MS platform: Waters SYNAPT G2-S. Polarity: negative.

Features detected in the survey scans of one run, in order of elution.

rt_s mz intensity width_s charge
14 452.922 7.3e2 31 -
26 339.866 4.9e2 20 -
42 274.885 1.1e3 15 -
51 173.057 2.4e3 17 -
51 358.841 2.3e3 20 -
51 190.017 1.5e3 17 -
51 115.003 1.4e3 17 -
54 424.047 2.6e3 24 1
54 288.985 2.6e3 12 -
54 218.905 2.3e3 20 -
54 142.051 2.1e3 20 -
54 187.006 1.9e3 17 -
54 124.040 9.4e2 40 -
54 191.372 6.3e2 20 -
59 341.898 3.1e3 17 -
59 194.048 2.7e3 12 -
59 446.888 1.9e3 16 -
59 133.050 1.4e3 29 -
59 109.029 1.4e3 29 -
59 247.839 1.3e3 16 -
59 182.996 1.2e3 16 -
59 206.997 1.0e3 25 -
59 253.918 8.8e2 17 -
63 348.923 3.0e3 20 -
63 347.946 2.4e3 12 -
63 452.899 2.2e3 20 -
63 457.938 2.2e3 17 -
63 363.879 1.9e3 20 -
63 442.005 1.8e3 17 -
63 216.033 1.7e3 34 -
63 271.056 1.6e3 24 -
63 293.033 1.1e3 20 -
63 151.887 8.9e2 17 -
63 391.966 6.7e2 25 -
63 369.006 6.3e2 24 -
63 417.946 5.3e2 20 -
63 403.010 5.1e2 25 -
63 418.989 5.0e2 20 -
63 155.951 4.9e2 24 -
66 268.996 2.5e3 29 -
66 464.964 2.3e3 15 -
66 151.026 2.0e3 15 -
66 108.045 1.8e3 25 -
66 354.934 1.4e3 37 -
66 131.083 1.2e3 24 -
66 199.941 1.1e3 20 -
66 130.051 9.7e2 37 -
66 213.000 7.1e2 28 -
66 289.936 6.2e2 15 -
66 370.906 4.4e2 45 -
66 278.087 4.3e2 29 -
71 110.025 2.6e3 17 -
71 216.099 2.6e3 25 -
71 139.040 1.1e3 17 -
71 248.969 9.6e2 25 -
71 258.061 7.9e2 24 -
71 365.068 6.8e2 37 -
71 288.053 4.8e2 21 -
71 610.071 3.8e2 15 -
71 270.951 3.7e2 17 -
71 446.030 3.5e2 17 -
71 246.098 2.6e2 25 -
75 297.979 3.1e3 12 -
75 342.941 1.9e3 17 -
75 329.087 1.8e3 20 -
75 436.999 6.6e2 25 -
75 284.088 6.5e2 20 -
75 111.045 6.0e2 23 -
75 298.043 4.9e2 28 -
79 267.096 2.4e3 21 -
79 365.049 2.0e3 17 -
79 418.109 1.9e3 17 -
79 257.078 1.3e3 17 -
79 188.093 1.1e3 17 -
79 227.103 9.3e2 21 -
79 463.016 7.4e2 21 -
79 183.016 4.4e2 32 -
79 289.085 4.1e2 21 -
79 375.006 2.9e2 25 -
83 289.057 2.6e3 17 -
83 323.037 1.2e3 17 -
83 243.992 9.1e2 37 -
83 200.056 6.0e2 37 -
83 365.107 5.3e2 37 -
88 149.046 2.8e3 15 -
88 258.044 2.1e3 15 -
88 276.054 1.7e3 25 1
88 173.082 1.6e3 32 -
88 159.066 1.5e3 20 -
88 475.039 9.0e2 15 -
88 339.031 7.7e2 15 -
88 299.076 6.1e2 17 -
88 198.918 4.6e2 15 -
88 321.015 3.4e2 20 -
91 317.050 2.6e3 25 1
91 166.014 1.8e3 15 -
91 300.986 1.5e3 20 -
91 103.040 1.4e3 16 -
91 152.072 1.0e3 28 -
91 519.096 6.6e2 15 -
91 360.057 5.7e2 15 -
91 435.019 3.4e2 23 -
91 217.975 3.3e2 16 -
95 108.045 3.2e3 15 -
95 202.018 3.0e3 15 -
95 141.019 2.6e3 15 -
95 439.017 2.6e3 20 -
95 164.071 2.4e3 20 -
95 173.045 9.6e2 24 -
95 206.977 8.6e2 15 -
95 311.037 7.6e2 23 -
95 250.039 7.3e2 15 -
95 102.057 6.9e2 15 -
99 144.067 2.7e3 20 -
99 287.076 2.2e3 20 -
103 297.981 2.8e3 13 -
103 213.088 2.5e3 17 -
103 385.061 2.2e3 13 -
103 298.983 1.1e3 17 -
108 154.999 1.7e3 17 -
111 307.048 1.4e3 29 -
116 389.106 3.1e3 33 -
116 445.096 2.9e3 12 -
116 264.090 2.9e3 21 -
116 214.072 2.8e3 12 -
116 275.113 2.6e3 16 -
116 231.087 2.4e3 33 -
116 189.077 2.4e3 24 -
116 232.082 2.1e3 17 -
116 356.094 2.1e3 12 -
116 172.991 1.6e3 17 -
116 314.134 1.6e3 20 -
116 243.992 1.5e3 21 -
116 332.144 1.3e3 20 -
116 276.090 1.0e3 29 -
116 229.071 9.3e2 32 -
120 233.102 1.6e3 21 -
120 227.056 1.0e3 16 -
123 391.122 2.9e3 24 -
123 387.127 2.8e3 16 -
123 393.137 2.8e3 24 -
123 215.997 2.6e3 29 -
123 333.027 2.5e3 21 -
123 288.017 2.5e3 33 -
123 187.060 2.5e3 17 -
123 351.127 2.4e3 12 -
123 401.106 2.4e3 45 -
123 290.068 2.3e3 29 -
123 347.133 2.1e3 16 -
123 403.122 2.0e3 21 -
123 419.154 2.0e3 62 -
123 354.083 1.9e3 21 -
123 154.060 1.4e3 34 -
123 216.028 1.2e3 29 -
123 279.017 1.0e3 29 -
128 143.071 3.0e3 12 -
128 353.086 2.8e3 24 -
128 288.054 2.7e3 21 -
128 373.076 2.7e3 16 -
128 209.044 2.6e3 21 -
128 433.042 2.4e3 16 -
128 309.118 2.1e3 24 -
128 417.137 2.0e3 41 -
128 225.076 1.7e3 42 -
128 565.113 1.6e3 21 -
128 107.050 1.6e3 42 -
128 349.130 1.4e3 26 -
128 171.066 9.2e2 29 -
132 115.040 2.8e3 46 -
132 395.028 1.9e3 37 -
132 338.087 1.6e3 34 -
137 152.043 2.2e3 29 -
140 326.086 3.0e3 21 -
140 129.055 1.3e3 41 -
145 479.117 1.7e3 21 -
149 329.159 2.0e3 21 -
149 341.033 1.4e3 38 -
149 351.144 1.1e3 38 -
152 162.056 3.1e3 50 -
152 332.116 2.3e3 16 -
152 219.065 1.5e3 29 -
152 463.216 1.4e3 25 -
152 303.054 1.1e3 29 -
152 299.022 1.1e3 34 -
157 455.154 3.1e3 29 -
157 411.092 2.2e3 25 -
157 425.107 2.0e3 46 -
157 318.101 1.8e3 29 -
157 257.102 1.6e3 38 -
157 391.159 1.5e3 38 -
157 301.001 1.4e3 46 -
161 237.075 2.7e3 21 -
161 441.138 2.7e3 21 -
161 429.047 2.6e3 24 -
161 429.135 2.5e3 21 -
161 225.113 2.0e3 45 -
161 405.211 1.7e3 29 -
161 435.090 1.5e3 22 -
161 308.116 1.2e3 24 -
161 467.117 7.4e2 17 -
166 285.006 3.1e3 29 -
166 381.119 3.0e3 25 -
166 353.087 2.9e3 21 -
166 419.190 2.9e3 37 -
166 331.102 2.6e3 37 -
166 229.017 2.6e3 13 -
166 429.175 2.6e3 25 -
166 443.157 2.3e3 25 -
166 146.062 1.8e3 25 -
166 431.189 1.4e3 25 -
166 375.164 8.6e2 21 -
169 183.102 2.6e3 37 -
169 292.122 1.9e3 32 -
169 274.074 1.8e3 20 -
169 376.142 1.5e3 34 -
169 573.180 1.4e3 29 -
174 351.069 2.9e3 25 -
174 569.128 2.9e3 12 -
174 443.117 2.0e3 78 -
174 297.006 1.2e3 25 -
178 330.100 1.8e3 34 -
178 111.081 1.5e3 15 -
181 320.116 3.1e3 29 -
181 557.257 2.9e3 20 -
186 547.145 8.5e2 29 -
190 171.102 2.7e3 25 -
190 287.149 2.5e3 32 -
190 223.061 1.9e3 25 -
190 213.112 1.2e3 25 -
190 129.092 6.7e2 29 -
194 369.081 2.5e3 17 -
194 404.163 2.1e3 32 -
194 432.229 1.7e3 33 -
194 326.160 1.4e3 29 -
194 134.061 9.4e2 42 -
194 301.165 8.7e2 40 -
198 371.131 3.1e3 17 -
198 237.113 2.9e3 20 -
198 209.081 2.8e3 20 -
198 203.128 2.6e3 32 -
198 178.051 2.6e3 50 1
198 181.087 2.5e3 17 -
198 232.059 1.9e3 17 -
198 368.114 1.7e3 29 -
198 299.021 1.5e3 29 -
198 393.117 1.3e3 22 -
198 273.133 1.1e3 42 -
198 417.175 7.8e2 52 -
203 263.102 2.5e3 37 -
203 333.136 2.3e3 24 -
203 237.075 1.9e3 29 -
203 249.076 1.6e3 20 -
203 333.190 1.5e3 37 -
203 555.241 1.3e3 29 -
203 315.180 1.2e3 37 -
203 433.171 8.5e2 54 -
203 273.170 5.8e2 33 -
203 491.152 5.3e2 45 -
203 181.991 4.9e2 32 -
206 185.118 3.2e3 20 -
206 167.071 3.0e3 12 -
206 425.141 1.9e3 29 -
206 307.115 1.6e3 20 -
206 495.221 1.4e3 24 -
206 163.076 1.2e3 32 -
206 455.153 1.1e3 29 -
206 217.049 9.1e2 36 -
206 283.154 8.9e2 37 -
206 461.201 7.9e2 103 -
206 419.153 6.5e2 32 -
206 315.053 6.3e2 32 -
210 195.066 3.1e3 24 -
210 451.120 2.4e3 15 -
210 229.108 1.7e3 15 -
210 269.101 1.7e3 24 -
210 427.158 1.6e3 49 -
210 199.134 1.4e3 36 -
210 128.035 1.3e3 40 -
210 605.196 1.2e3 29 -
210 391.141 1.1e3 29 -
210 419.094 8.3e2 33 -
210 441.137 7.6e2 42 -
210 151.076 7.1e2 20 -
210 181.124 5.1e2 42 -
215 471.182 3.0e3 24 1
215 313.165 2.4e3 25 -
215 421.110 1.8e3 25 -
215 467.151 1.4e3 37 -
215 233.082 6.6e2 61 -
215 213.076 6.5e2 33 -
218 208.061 2.8e3 20 -
218 421.169 2.6e3 17 -
218 489.138 1.4e3 17 -
218 258.134 1.4e3 29 -
218 519.147 1.4e3 40 -
218 191.070 1.2e3 66 -
218 215.128 9.7e2 33 -
218 473.199 7.1e2 40 -
218 291.086 6.0e2 25 -
218 377.181 4.4e2 49 -
223 523.201 3.1e3 29 -
223 179.071 2.7e3 20 -
223 251.091 2.6e3 17 -
223 287.052 2.6e3 25 -
223 297.133 1.0e3 17 -
223 318.137 9.4e2 33 -
223 387.128 7.2e2 94 -
226 455.188 2.4e3 20 -
226 339.017 2.3e3 12 -
226 403.101 2.3e3 13 -
226 127.051 1.7e3 17 -
226 333.154 1.6e3 12 -
226 205.087 1.4e3 17 -
226 285.170 1.4e3 29 -
226 435.126 1.3e3 37 -
226 297.169 9.7e2 37 -
226 403.232 9.5e2 29 -
226 389.181 7.0e2 54 -
226 137.061 6.9e2 21 -
226 316.120 5.4e2 37 -
231 353.033 2.7e3 15 -
231 367.102 2.3e3 17 -
231 392.181 1.7e3 40 -
231 171.103 1.2e3 17 -
231 499.081 1.0e3 32 -
231 374.168 9.4e2 29 -
231 475.216 6.8e2 33 -
235 533.123 3.2e3 17 1
235 271.155 2.7e3 29 -
235 455.108 1.8e3 25 -
235 305.101 1.7e3 37 -
235 407.137 1.7e3 20 -
235 483.186 1.3e3 29 -
235 537.065 1.0e3 29 1
238 495.115 2.9e3 15 -
238 473.129 2.7e3 24 1
238 781.285 2.2e3 41 -
238 177.030 2.2e3 15 -
238 805.306 2.2e3 15 -
238 317.139 2.2e3 15 -
238 229.144 2.0e3 24 -
238 453.139 2.0e3 20 -
238 197.118 1.3e3 29 -
238 731.228 1.3e3 20 1
238 759.301 1.3e3 37 -
238 481.107 7.7e2 37 -
238 453.066 5.5e2 25 -
243 289.165 3.1e3 29 -
243 273.075 2.5e3 25 -
243 403.195 1.9e3 25 -
243 231.051 1.4e3 17 -
243 823.297 1.3e3 20 -
243 549.120 8.6e2 50 -
243 261.076 5.8e2 36 -
243 388.169 3.6e2 34 -
247 249.113 2.8e3 29 -
247 396.109 1.9e3 20 -
247 263.090 1.7e3 29 -
247 479.116 1.6e3 20 -
247 477.232 1.4e3 20 -
247 812.302 1.2e3 17 -
247 409.057 1.2e3 25 -
247 432.196 9.3e2 66 -
252 157.014 2.6e3 24 -
252 101.025 2.3e3 13 -
252 398.007 1.8e3 25 -
252 595.164 1.7e3 32 -
252 348.148 1.6e3 32 -
252 793.287 1.0e3 25 -
252 825.351 9.3e2 24 -
252 518.106 7.4e2 29 -
252 356.116 6.7e2 24 -
255 540.211 2.0e3 17 -
255 607.236 1.9e3 20 -
255 322.132 1.2e3 37 -
255 843.229 6.4e2 45 -
260 539.247 3.0e3 50 1
260 375.164 2.7e3 16 -
260 242.997 2.4e3 20 -
260 413.216 1.9e3 16 -
260 271.028 9.0e2 32 -
260 486.037 5.0e2 25 -
264 287.022 2.8e3 20 -
264 509.097 2.5e3 17 -
264 449.083 2.4e3 20 -
264 239.093 2.3e3 16 -
264 573.182 2.3e3 24 -
264 401.180 2.3e3 17 -
264 531.077 2.1e3 20 -
264 431.043 1.7e3 25 -
264 412.027 1.7e3 29 -
264 317.100 1.3e3 34 -
264 213.113 1.2e3 29 -
264 249.079 1.1e3 20 -
264 277.108 1.0e3 54 -
264 553.065 9.9e2 25 -
264 361.037 7.7e2 17 -
264 473.200 7.4e2 20 -
264 227.002 6.0e2 29 -
267 533.035 2.2e3 20 -
